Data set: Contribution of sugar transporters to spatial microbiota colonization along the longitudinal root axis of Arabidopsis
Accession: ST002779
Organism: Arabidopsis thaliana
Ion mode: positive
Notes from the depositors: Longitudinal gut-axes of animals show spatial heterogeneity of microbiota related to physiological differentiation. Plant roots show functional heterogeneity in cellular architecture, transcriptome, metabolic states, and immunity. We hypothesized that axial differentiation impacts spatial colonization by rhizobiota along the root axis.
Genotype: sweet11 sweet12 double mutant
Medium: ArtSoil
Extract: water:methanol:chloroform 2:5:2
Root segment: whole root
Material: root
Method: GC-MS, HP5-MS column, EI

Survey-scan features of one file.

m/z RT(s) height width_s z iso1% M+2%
204.1 782 7.4e4 1 1 20 9
217.1 782 6.8e4 1 1 22 10
73.1 782 6.7e4 2 1 10 -
191.1 782 1.5e4 1 1 20 11
333.2 782 1.9e4 2 1 33 20
221.1 785 2.1e4 2 1 22 14
190.1 795 1.6e4 2 - - -
147.1 795 2.7e5 2 1 16 10
73.1 795 2.5e5 2 1 9 -
227.1 795 1.5e5 1 1 25 17
319.2 795 1.2e5 2 1 28 14
205.1 795 1.2e5 2 1 21 12
203.1 795 1.2e5 1 - - -
307.1 795 6.8e4 2 1 32 14
218.1 795 6.5e4 2 - - -
317.2 795 6.4e4 2 1 30 -
204.1 795 5.8e4 2 - - -
129.1 795 5.3e4 2 - - -
156.1 795 5.2e4 1 - - -
189.1 795 5.0e4 2 - - -
117.0 795 3.2e4 2 1 13 10
128.1 795 3.0e4 1 - - -
155.1 795 2.9e4 2 - - -
133.0 795 2.7e4 2 - - -
216.1 795 2.6e4 2 - - -
191.1 795 2.3e4 2 1 21 12
131.0 795 2.0e4 2 - - -
126.0 795 1.9e4 2 - - -
157.0 795 1.8e4 2 - - -
188.1 795 1.6e4 1 - - -
217.1 796 2.3e5 2 - - -
103.1 796 8.1e4 2 1 10 6
219.1 796 2.5e4 2 1 21 -
277.1 796 1.9e4 2 - - -
243.1 796 1.9e4 2 - - -
332.2 796 1.8e4 2 1 34 18
117.1 806 1.9e4 2 1 16 8
243.1 810 5.6e4 2 1 20 -
171.1 810 5.0e4 2 - - -
100.1 810 2.6e4 2 - - -
186.1 810 2.1e4 2 1 24 28
217.1 811 2.0e4 2 - - -
205.1 811 1.9e4 2 1 19 -
299.1 812 2.6e4 2 1 27 -
357.1 812 2.3e4 2 1 30 18
156.1 814 4.7e5 2 1 15 5
155.1 814 2.2e5 2 - - -
245.1 814 1.5e5 2 1 23 10
203.1 814 6.1e4 2 - - -
347.2 814 4.1e4 2 1 28 14
131.0 814 3.8e4 2 - - -
128.1 814 3.7e4 2 - - -
229.1 814 2.9e4 2 - - -
145.1 814 2.4e4 2 - - -
126.1 814 2.3e4 2 - - -
227.1 814 2.2e4 2 - - -
139.1 814 2.0e4 2 - - -
100.0 814 1.9e4 2 - - -
114.1 814 1.8e4 2 - - -
204.1 814 1.7e4 2 - - -
301.1 814 1.5e4 2 - - -
129.0 814 1.7e4 2 - - -
230.1 814 1.6e4 2 - - -
73.1 814 2.3e5 2 1 12 -
147.1 814 1.7e5 3 1 17 13
133.0 814 2.3e4 2 - - -
232.1 814 4.7e4 2 1 28 10
257.1 814 2.0e4 2 - - -
217.1 815 4.1e5 1 1 26 11
450.2 815 3.7e4 1 1 42 25
191.1 815 2.5e4 1 1 19 10
305.1 815 2.4e4 2 1 31 20
295.1 821 3.9e4 2 1 25 12
204.1 832 2.2e4 2 1 24 11
73.1 833 1.0e5 2 1 11 -
281.0 833 3.8e4 2 1 28 19
429.1 834 1.4e5 2 1 44 -
355.1 834 7.3e4 2 1 38 23
221.1 834 7.1e4 2 1 25 13
341.0 834 5.1e4 2 1 33 22
431.1 834 4.2e4 2 1 29 11
207.0 834 3.1e4 2 1 22 14
401.0 834 2.3e4 2 1 35 30
204.1 838 2.4e4 2 - - -
73.1 841 8.9e4 2 1 10 -
149.1 841 1.7e4 3 1 15 8
273.1 841 1.5e5 2 1 22 11
347.1 841 3.8e4 2 1 32 17
363.2 841 3.5e4 2 1 30 16
375.1 841 3.3e4 2 1 35 19
211.0 841 2.1e4 2 1 14 17
465.2 841 1.6e4 2 1 43 25
258.2 845 6.1e4 2 1 21 6
285.2 845 2.6e4 2 1 26 7
117.0 845 2.4e4 2 1 12 8
73.1 857 4.4e4 3 - - -
290.1 857 1.5e4 2 1 29 14
221.1 863 1.6e4 2 1 27 13
245.1 864 1.8e4 2 1 24 13
217.1 872 2.3e5 2 1 21 10
307.1 872 1.8e5 2 1 28 14
103.1 872 1.7e5 2 1 10 4
73.1 872 1.6e5 2 1 9 -
277.1 872 3.7e4 2 1 28 15
133.0 872 2.7e4 2 - - -
364.2 872 2.5e4 2 1 29 14
189.1 872 2.3e4 2 - - -
205.1 872 2.3e4 2 1 23 -
117.0 872 1.7e4 2 1 15 15
204.1 872 1.5e4 2 - - -
191.1 872 1.5e4 2 1 17 12
205.1 875 2.6e4 3 1 23 -
188.1 876 5.4e4 2 - - -
187.1 876 4.0e4 2 - - -
243.1 876 3.5e4 2 - - -
100.0 876 3.3e4 2 - - -
201.1 876 2.4e4 2 - - -
261.1 876 2.2e4 2 - - -
146.1 876 1.7e4 2 - - -
171.1 876 1.6e4 2 - - -
73.1 876 1.9e5 2 1 11 -
331.1 876 1.5e5 1 1 33 18
431.2 876 4.3e4 2 1 42 24
446.2 876 3.9e4 1 1 40 24
189.1 876 3.8e4 2 - - -
316.1 876 1.7e4 2 - - -
173.1 876 1.7e4 2 - - -
357.1 876 1.5e4 2 1 36 23
133.0 876 1.7e4 3 - - -
117.0 876 1.4e4 3 - - -
217.1 877 1.8e5 2 1 21 9
307.2 877 1.3e5 2 1 29 14
103.1 877 1.2e5 2 1 10 6
277.1 877 2.7e4 2 1 29 17
364.2 877 1.9e4 2 1 31 17
204.1 881 5.8e4 2 - - -
191.1 881 2.5e4 2 1 20 11
127.0 885 1.5e4 3 - - -
83.0 885 1.7e4 2 - - -
319.2 885 3.3e6 2 1 31 15
205.1 885 2.1e6 2 1 20 10
73.1 885 1.5e6 2 1 9 9
147.1 885 1.2e6 2 1 16 10
160.1 885 1.1e6 2 1 18 5
217.1 885 9.1e5 2 1 22 10
103.1 885 3.6e5 2 1 10 17
157.1 885 3.3e5 2 1 19 11
229.1 885 2.9e5 2 1 27 -
129.1 885 2.8e5 2 - - -
117.0 885 2.4e5 2 1 11 8
189.1 885 2.1e5 2 - - -
204.1 885 2.1e5 2 - - -
133.0 885 1.9e5 2 1 14 8
307.1 885 1.3e5 2 1 28 13
291.1 885 1.2e5 2 1 31 20
191.1 885 1.2e5 2 1 18 10
231.1 885 1.2e5 2 - - -
277.1 885 1.0e5 2 - - -
305.1 885 1.0e5 2 - - -
364.2 885 1.0e5 2 - - -
89.0 885 8.2e4 2 1 9 7
274.1 885 8.0e4 2 1 31 26
262.1 885 7.6e4 2 1 25 10
233.1 885 6.5e4 2 - - -
131.0 885 6.4e4 2 - - -
216.1 885 6.2e4 2 - - -
130.1 885 6.1e4 2 - - -
190.1 885 5.3e4 2 - - -
201.1 885 5.3e4 2 - - -
221.1 885 5.0e4 2 1 26 14
163.1 885 4.9e4 2 1 16 9
365.2 885 4.9e4 2 - - -
234.1 885 4.3e4 2 1 27 10
306.1 885 4.2e4 2 - - -
300.1 885 4.0e4 2 1 26 -
143.0 885 3.9e4 2 - - -
232.1 885 3.6e4 2 - - -
278.1 885 3.5e4 2 - - -
246.1 885 3.4e4 2 - - -
374.2 885 3.4e4 2 1 31 -
244.1 885 3.4e4 2 - - -
100.1 885 3.3e4 2 - - -
177.1 885 3.3e4 2 1 18 11
101.0 885 3.2e4 2 - - -
376.2 885 3.1e4 2 1 34 16
269.1 885 3.1e4 2 - - -
203.1 885 2.9e4 2 - - -
173.1 885 2.6e4 2 - - -
210.1 885 2.5e4 2 1 19 11
343.1 885 2.5e4 2 - - -
114.0 885 2.5e4 2 - - -
175.0 885 2.4e4 2 1 22 -
102.1 885 2.3e4 2 - - -
186.1 885 2.2e4 2 - - -
366.2 885 2.0e4 2 1 36 9
466.3 885 2.0e4 2 1 39 21
145.0 885 2.0e4 2 - - -
172.1 885 2.0e4 2 - - -
142.0 885 1.9e4 2 - - -
243.1 885 1.8e4 2 - - -
